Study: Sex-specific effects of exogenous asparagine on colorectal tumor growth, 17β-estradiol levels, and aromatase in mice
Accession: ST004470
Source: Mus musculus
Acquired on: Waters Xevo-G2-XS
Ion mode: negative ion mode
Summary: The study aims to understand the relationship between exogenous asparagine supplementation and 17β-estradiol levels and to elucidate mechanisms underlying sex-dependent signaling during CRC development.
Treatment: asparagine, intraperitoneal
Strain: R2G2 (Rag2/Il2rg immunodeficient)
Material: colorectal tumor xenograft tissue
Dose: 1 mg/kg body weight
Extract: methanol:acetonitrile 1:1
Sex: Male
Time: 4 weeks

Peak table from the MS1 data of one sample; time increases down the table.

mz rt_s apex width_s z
884.555 107 1.1e3 1 -
870.696 107 8.1e2 6 -
996.561 107 7.5e2 3 -
732.500 107 7.3e2 8 -
1000.601 107 7.2e2 2 -
170.995 108 2.4e3 8 -
813.574 108 1.6e3 5 -
264.158 108 1.1e3 9 -
834.560 108 3.7e3 25 -
217.002 108 2.3e3 2 -
942.614 108 1.9e3 10 -
184.059 108 9.3e2 9 -
798.534 108 8.5e2 3 -
190.016 108 7.3e2 10 -
726.502 108 2.0e3 3 -
826.677 108 7.5e2 4 -
869.597 109 3.6e3 6 -
285.096 109 2.7e3 10 -
848.573 109 2.3e3 10 -
754.566 109 1.0e3 6 -
948.585 109 1.0e3 3 -
910.567 109 1.9e3 4 -
263.041 109 1.7e3 10 -
815.532 109 1.3e3 6 -
273.070 109 1.2e3 9 -
900.595 109 1.1e3 3 -
146.964 109 8.5e2 14 -
954.587 109 8.3e2 2 -
937.590 109 8.0e2 4 -
310.169 109 7.3e2 6 -
250.035 109 8.6e2 10 -
837.579 110 2.7e3 15 -
935.580 110 9.3e2 8 -
674.510 110 8.1e2 9 -
285.203 110 1.5e3 14 -
146.089 110 7.8e2 9 -
877.573 110 3.3e3 18 -
894.584 110 2.5e3 3 -
814.534 110 2.3e3 5 -
301.091 110 7.3e2 5 -
205.106 111 2.4e3 29 -
908.572 111 2.0e3 3 1
953.582 111 8.6e2 4 -
956.563 111 8.5e2 7 -
217.002 111 3.0e3 3 -
185.043 111 2.7e3 19 -
908.558 111 2.1e3 13 1
889.575 111 1.7e3 15 -
220.026 111 1.3e3 12 -
172.956 111 1.3e3 8 -
716.521 111 1.1e3 24 -
833.509 111 1.1e3 5 -
859.526 111 9.8e2 9 -
978.608 111 9.3e2 7 -
951.587 111 9.3e2 4 -
741.499 111 9.2e2 4 -
996.593 111 8.6e2 5 -
984.603 111 8.3e2 5 -
243.177 111 4.0e3 12 -
892.600 111 3.4e3 13 1
883.531 111 1.5e3 21 -
241.214 111 1.3e3 8 -
217.141 111 1.2e3 9 -
743.533 111 1.1e3 4 -
269.247 111 1.0e3 9 -
122.031 111 9.8e2 17 -
727.003 111 9.6e2 2 -
976.609 111 9.0e2 3 -
975.592 111 8.8e2 4 -
876.572 112 6.6e3 19 -
874.557 112 5.6e3 24 1
811.563 112 4.7e3 23 -
879.589 112 3.8e3 21 -
862.590 112 1.8e3 22 1
895.574 112 1.8e3 11 -
820.582 112 1.5e3 2 -
885.560 112 1.5e3 4 -
180.997 112 1.0e3 10 -
998.595 112 8.8e2 5 -
699.476 112 8.7e2 13 -
1000.607 112 8.5e2 6 -
937.550 112 7.8e2 3 -
838.589 112 5.3e3 24 -
233.151 112 1.2e3 14 -
954.565 112 9.0e2 2 -
779.566 112 2.4e3 3 -
911.584 112 1.1e3 6 -
986.599 112 7.7e2 7 -
816.548 113 3.0e3 2 -
724.983 113 2.4e3 24 -
761.527 113 1.3e3 20 -
248.580 113 1.3e3 5 -
980.576 113 8.5e2 2 1
1022.626 113 8.0e2 7 -
870.586 113 4.3e3 7 -
890.586 113 3.1e3 20 -
888.575 113 3.0e3 27 -
916.600 113 2.1e3 13 -
711.468 113 1.6e3 3 -
952.594 113 1.1e3 3 1
821.580 113 7.6e2 4 -
210.041 114 2.5e3 13 -
943.614 114 9.4e2 3 -
729.554 114 9.2e2 6 -
956.574 114 9.0e2 2 -
645.505 114 8.8e2 12 -
809.503 114 8.5e2 8 -
884.673 114 7.8e2 2 -
935.579 114 7.7e2 3 -
814.584 114 2.7e3 3 -
779.572 114 2.5e3 15 1
280.235 114 1.7e3 5 -
922.575 114 1.6e3 11 -
946.575 114 1.1e3 8 1
153.090 114 1.1e3 23 -
966.601 114 8.7e2 2 -
917.603 114 1.2e3 14 -
133.064 114 9.2e2 12 -
789.523 114 4.5e3 15 -
896.596 114 2.1e3 9 1
714.502 114 1.0e3 4 -
867.580 115 5.3e3 6 -
892.597 115 3.7e3 8 -
894.579 115 2.7e3 6 -
918.618 115 1.6e3 4 -
797.585 115 9.8e2 6 -
863.572 115 9.7e2 1 -
1008.608 115 9.0e2 8 -
882.615 115 2.2e3 13 -
280.232 115 1.6e3 6 -
697.468 115 7.2e2 4 -
754.573 115 2.0e3 11 -
760.521 115 1.5e3 18 -
976.599 115 1.1e3 2 -
781.585 115 9.1e2 17 -
166.013 115 7.8e2 30 -
999.607 115 7.5e2 6 -
910.578 116 1.9e3 4 -
721.490 116 1.7e3 21 -
922.584 116 1.7e3 3 -
815.590 116 1.6e3 3 -
913.580 116 1.1e3 3 -
925.579 116 1.0e3 2 -
297.152 116 9.1e2 2 -
1012.644 116 7.5e2 3 -
725.519 116 5.8e3 5 -
902.586 116 3.2e3 11 1
906.613 116 2.8e3 10 -
926.589 116 2.3e3 10 1
284.264 116 1.9e3 8 -
930.611 116 1.7e3 6 -
199.170 116 1.4e3 5 -
212.222 116 1.3e3 10 -
909.572 116 1.1e3 3 -
899.585 116 1.1e3 5 -
956.683 116 1.1e3 9 1
941.593 116 9.5e2 2 -
996.601 116 8.6e2 9 -
971.594 116 8.0e2 1 -
830.696 116 7.5e2 3 -
229.068 116 2.7e3 4 -
889.583 116 1.5e3 9 -
736.522 116 1.3e3 13 -
948.572 116 1.3e3 6 -
975.599 116 9.9e2 7 -
954.666 117 1.1e3 2 -
761.534 117 1.4e3 2 -
199.167 117 1.1e3 7 -
889.571 117 1.4e3 2 -
976.614 117 1.4e3 3 -
901.574 117 1.1e3 6 -
737.498 117 1.0e3 5 -
931.610 117 9.7e2 5 -
785.508 117 9.1e2 5 -
94.979 118 5.5e3 38 -
858.618 118 3.2e3 9 -
903.586 118 2.0e3 4 -
905.602 118 1.9e3 10 -
236.991 118 7.5e2 10 -
824.542 118 5.3e3 12 1
359.186 118 4.0e3 14 -
907.616 118 1.6e3 9 -
241.214 118 8.9e2 6 -
957.571 118 8.4e2 7 -
992.614 118 7.6e2 6 -
786.559 118 3.6e3 16 -
896.565 118 2.3e3 5 -
894.602 118 2.2e3 3 -
862.565 118 1.6e3 3 -
974.589 118 1.5e3 12 -
826.666 118 1.4e3 12 -
970.574 118 1.2e3 5 -
209.093 118 1.2e3 16 -
233.151 119 1.3e3 11 -
945.596 119 9.5e2 6 -
1014.635 119 8.2e2 11 -
1013.632 119 7.8e2 7 -
881.599 119 2.4e3 9 -
970.591 119 1.2e3 4 -
1010.617 119 1.0e3 6 1
